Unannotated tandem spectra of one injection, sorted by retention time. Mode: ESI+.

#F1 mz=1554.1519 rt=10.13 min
184.074 <100>

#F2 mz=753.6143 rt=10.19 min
86.097 <6>, 184.074 <100>

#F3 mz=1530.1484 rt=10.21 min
125.000 <3>, 184.074 <100>

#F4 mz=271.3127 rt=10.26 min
82.066 <4>, 96.081 <1>, 217.830 <1>, 271.313 <100>

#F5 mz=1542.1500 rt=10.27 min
184.074 <100>, 758.573 <3>, 784.586 <3>

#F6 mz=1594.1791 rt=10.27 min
184.074 <100>, 784.587 <3>, 810.602 <3>

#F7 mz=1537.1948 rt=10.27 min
184.074 <100>, 753.614 <4>, 784.584 <5>

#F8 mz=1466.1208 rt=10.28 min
184.074 <100>, 720.554 <5>, 746.571 <5>

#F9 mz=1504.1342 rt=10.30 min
184.074 <100>

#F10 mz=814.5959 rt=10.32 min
86.097 <6>, 184.074 <100>

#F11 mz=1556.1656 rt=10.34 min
125.000 <3>, 184.074 <100>, 772.586 <3>, 784.587 <4>

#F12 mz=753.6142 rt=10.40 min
86.097 <6>, 184.074 <100>

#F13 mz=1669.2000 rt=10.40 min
125.000 <4>, 184.074 <100>, 185.077 <5>, 834.601 <3>, 835.607 <3>

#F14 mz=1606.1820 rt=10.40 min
125.000 <3>, 184.074 <100>, 834.602 <3>

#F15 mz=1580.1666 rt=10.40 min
125.000 <3>, 184.074 <100>, 746.569 <3>, 834.602 <3>

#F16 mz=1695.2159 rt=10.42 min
125.000 <5>, 184.074 <100>, 185.077 <5>

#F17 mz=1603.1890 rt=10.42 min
125.000 <4>, 184.074 <100>, 185.077 <6>

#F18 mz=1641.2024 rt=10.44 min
125.000 <4>, 184.073 <100>, 185.077 <6>

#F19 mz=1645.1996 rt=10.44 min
125.000 <4>, 184.073 <100>, 185.077 <6>

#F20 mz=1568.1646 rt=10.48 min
125.000 <3>, 184.074 <100>, 734.569 <3>, 834.602 <4>

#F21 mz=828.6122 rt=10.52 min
86.097 <6>, 184.074 <100>

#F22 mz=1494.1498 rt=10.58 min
184.074 <100>, 734.572 <4>, 760.585 <4>

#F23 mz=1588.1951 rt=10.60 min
125.000 <3>, 184.074 <100>

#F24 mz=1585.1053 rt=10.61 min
109.102 <4>, 117.070 <5>, 119.086 <4>, 131.086 <5>, 133.101 <3>, 145.101 <3>, 184.074 <36>, 341.306 <5>, 651.536 <100>, 652.539 <83>

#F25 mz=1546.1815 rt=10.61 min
125.000 <3>, 184.074 <100>, 760.586 <4>, 786.600 <4>

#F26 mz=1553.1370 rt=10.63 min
184.074 <100>, 185.077 <6>, 760.586 <4>, 761.590 <4>

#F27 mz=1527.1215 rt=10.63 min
125.000 <3>, 184.074 <100>, 185.077 <7>, 734.572 <4>, 735.573 <3>

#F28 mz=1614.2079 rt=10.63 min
125.000 <3>, 184.074 <100>, 760.585 <4>, 854.630 <4>

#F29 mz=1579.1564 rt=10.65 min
125.000 <3>, 184.074 <100>, 185.077 <6>

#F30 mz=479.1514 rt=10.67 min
86.097 <6>, 97.011 <100>, 479.152 <8>

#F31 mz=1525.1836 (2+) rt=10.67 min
125.000 <4>, 184.074 <100>, 185.077 <22>, 186.078 <14>

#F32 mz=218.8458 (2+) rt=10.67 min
60.173 <61>, 60.583 <61>, 60.586 <90>, 64.658 <54>, 64.705 <65>, 66.791 <60>, 79.486 <54>, 119.433 <68>, 125.593 <61>, 150.276 <61>, 157.354 <59>, 202.121 <100>, 202.484 <59>

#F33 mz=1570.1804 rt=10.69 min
184.074 <100>, 760.587 <4>, 810.601 <4>

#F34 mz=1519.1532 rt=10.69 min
184.074 <100>, 760.586 <8>

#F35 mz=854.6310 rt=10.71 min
86.097 <6>, 184.074 <100>

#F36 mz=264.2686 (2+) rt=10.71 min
82.066 <4>, 93.070 <1>, 96.081 <1>, 217.950 <1>, 264.269 <100>

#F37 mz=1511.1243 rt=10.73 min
184.074 <100>, 185.077 <7>, 760.585 <4>, 761.588 <4>

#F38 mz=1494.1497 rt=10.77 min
184.074 <100>, 734.571 <5>, 760.588 <4>

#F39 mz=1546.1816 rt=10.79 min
184.074 <100>, 760.588 <4>, 786.601 <5>

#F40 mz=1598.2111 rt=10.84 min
125.000 <3>, 184.074 <100>, 786.601 <5>, 812.618 <4>

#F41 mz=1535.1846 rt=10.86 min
125.000 <3>, 184.074 <100>, 185.077 <6>

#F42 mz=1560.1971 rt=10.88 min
184.074 <100>, 774.602 <5>, 786.601 <4>

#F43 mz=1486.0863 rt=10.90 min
109.102 <5>, 119.086 <4>, 133.102 <3>, 184.074 <8>, 203.180 <4>, 265.252 <3>, 341.305 <29>, 577.520 <100>, 627.536 <86>

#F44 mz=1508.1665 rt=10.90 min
125.000 <3>, 184.074 <100>, 748.587 <4>, 760.583 <3>

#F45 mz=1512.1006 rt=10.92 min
107.086 <3>, 109.101 <7>, 119.086 <4>, 121.102 <6>, 133.101 <3>, 135.117 <4>, 184.074 <38>, 185.078 <5>, 203.180 <4>, 265.253 <5>, 308.295 <3>, 339.290 <4>, 341.305 <32>, 577.519 <10>, 603.536 <100>, 627.536 <72>, 653.550 <11>

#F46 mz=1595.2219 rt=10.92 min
125.000 <3>, 184.074 <100>, 185.077 <6>

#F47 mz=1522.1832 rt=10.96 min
125.000 <3>, 184.074 <100>, 748.587 <4>, 774.603 <4>

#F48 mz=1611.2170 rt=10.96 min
125.000 <4>, 184.074 <100>, 185.077 <7>

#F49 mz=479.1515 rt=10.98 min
97.011 <100>, 479.151 <7>

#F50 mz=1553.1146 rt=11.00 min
107.086 <6>, 109.102 <4>, 117.070 <5>, 119.086 <7>, 121.102 <5>, 131.086 <8>, 133.101 <5>, 135.117 <4>, 145.102 <5>, 159.117 <4>, 184.074 <57>, 185.077 <9>, 186.078 <3>, 294.316 <14>, 295.320 <4>, 307.300 <9>, 385.274 <100>, 386.278 <36>, 392.293 <33>, 393.296 <10>, 635.539 <4>

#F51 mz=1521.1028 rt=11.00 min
109.102 <3>, 125.000 <3>, 184.074 <100>, 185.077 <7>, 385.274 <26>, 386.277 <10>, 392.293 <9>, 603.536 <34>, 604.539 <28>

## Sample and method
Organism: Danio rerio
Mass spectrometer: Thermo Q Exactive HF-X Orbitrap
Genotype: wild type
Method: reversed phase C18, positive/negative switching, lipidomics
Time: 4 weeks
Material: muscle
Sample: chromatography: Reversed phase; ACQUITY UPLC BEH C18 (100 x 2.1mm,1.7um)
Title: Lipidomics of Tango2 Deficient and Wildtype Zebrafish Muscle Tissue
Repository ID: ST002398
